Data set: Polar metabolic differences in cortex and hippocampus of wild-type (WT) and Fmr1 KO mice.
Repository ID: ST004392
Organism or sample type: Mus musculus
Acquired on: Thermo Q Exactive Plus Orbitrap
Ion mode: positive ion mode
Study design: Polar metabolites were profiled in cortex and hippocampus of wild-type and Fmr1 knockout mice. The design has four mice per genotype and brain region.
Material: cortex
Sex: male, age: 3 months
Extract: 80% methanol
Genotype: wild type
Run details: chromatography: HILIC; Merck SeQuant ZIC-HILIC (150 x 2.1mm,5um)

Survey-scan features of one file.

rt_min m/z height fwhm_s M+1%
7.43 574.094 2.5e6 22 20
7.45 118.086 7.9e6 13 -
7.45 88.076 3.0e6 29 -
7.45 113.108 2.1e6 20 -
7.45 276.144 1.5e6 16 13
7.50 104.071 1.6e6 33 -
7.52 247.058 1.4e6 16 7
7.55 98.985 1.5e6 59 -
7.60 241.129 3.2e6 15 10
7.60 201.016 1.8e6 17 -
7.62 277.089 8.9e5 16 11
7.64 118.086 7.3e6 22 -
7.69 205.068 1.8e6 13 7
7.74 157.079 1.0e6 6 -
7.74 362.101 6.9e5 16 16
7.79 191.103 3.1e6 13 7
7.79 133.080 1.4e6 9 -
7.81 380.112 1.8e6 17 17
7.81 280.092 1.6e6 14 -
7.81 332.095 1.1e6 16 14
7.81 133.074 9.4e5 7 -
7.84 666.131 3.3e6 17 23
7.84 310.113 3.2e6 14 12
7.84 174.087 1.1e6 13 -
7.86 274.092 4.0e6 14 14
7.86 114.066 2.8e6 7 -
7.86 336.087 2.4e6 11 8
7.86 292.102 2.2e6 14 12
7.86 255.145 1.9e6 11 -
7.86 258.092 7.9e5 19 -
7.86 768.122 7.0e5 23 -
7.88 104.107 9.6e6 16 7
7.88 362.083 2.1e6 14 10
7.91 258.110 3.2e8 19 9
7.91 120.066 5.2e6 13 -
7.91 156.077 2.3e6 13 -
7.91 74.061 1.4e6 16 -
7.91 125.000 6.8e5 16 -
7.93 102.055 1.2e6 14 -
7.93 284.106 1.1e6 23 -
7.93 259.107 1.0e6 17 -
7.96 184.073 1.7e6 17 -
7.96 258.121 1.5e6 16 -
7.98 114.066 1.2e7 9 -
7.98 515.213 1.4e6 17 21
7.98 110.072 1.0e6 10 -
8.00 136.062 2.4e6 17 -
8.03 133.080 6.6e7 7 -
8.03 118.086 7.0e6 20 -
8.03 343.164 1.2e6 13 -
8.03 249.155 6.9e5 11 -
8.05 348.070 4.1e7 27 11
8.05 132.092 3.4e6 7 -
8.05 132.068 2.4e6 11 18
8.05 91.059 1.7e6 28 -
8.07 132.071 1.3e7 11 10
8.07 389.179 6.5e6 16 12
8.07 332.561 9.7e5 13 -
8.10 133.074 2.0e7 13 -
8.12 132.072 1.4e7 24 10
8.12 479.139 2.5e6 24 -
8.15 664.116 3.5e6 30 22
8.15 132.087 3.5e6 10 -
8.17 133.074 2.1e7 7 6
8.17 115.051 1.2e6 27 -
8.19 132.077 2.0e9 28 4
8.19 90.055 4.5e7 18 -
8.19 114.066 1.9e7 26 -
8.19 87.056 1.1e6 30 -
8.22 263.146 2.9e7 20 9
8.22 525.284 8.1e5 9 -
8.24 132.085 3.2e6 28 -
8.26 132.092 4.0e6 24 -
8.26 132.064 3.0e6 10 -
8.26 132.028 2.0e6 18 -
8.26 115.070 8.6e5 28 -
8.29 132.081 9.5e6 31 -
8.29 126.022 4.0e6 4 -
8.29 132.094 2.5e6 14 -
8.31 132.083 5.2e6 31 -
8.31 132.067 2.5e6 21 -
8.33 133.074 1.8e7 10 -
8.33 132.088 3.4e6 17 -
8.33 132.068 3.4e6 16 -
8.36 132.061 4.4e6 13 -
8.36 132.096 9.2e5 24 -
8.41 84.045 4.0e7 10 5
8.41 129.066 8.6e6 14 6
8.41 118.086 4.3e6 14 -
8.41 217.129 1.3e6 20 -
8.41 83.061 1.3e6 17 -
8.41 132.127 8.5e5 10 -
8.41 119.086 7.5e5 52 -
8.43 128.018 4.5e6 6 -
8.43 147.070 1.3e6 10 -
8.43 130.044 7.2e5 13 -
8.45 101.071 4.0e6 8 7
8.45 86.060 1.9e6 6 -
8.48 147.076 2.0e8 14 6
8.48 130.050 1.7e8 16 5
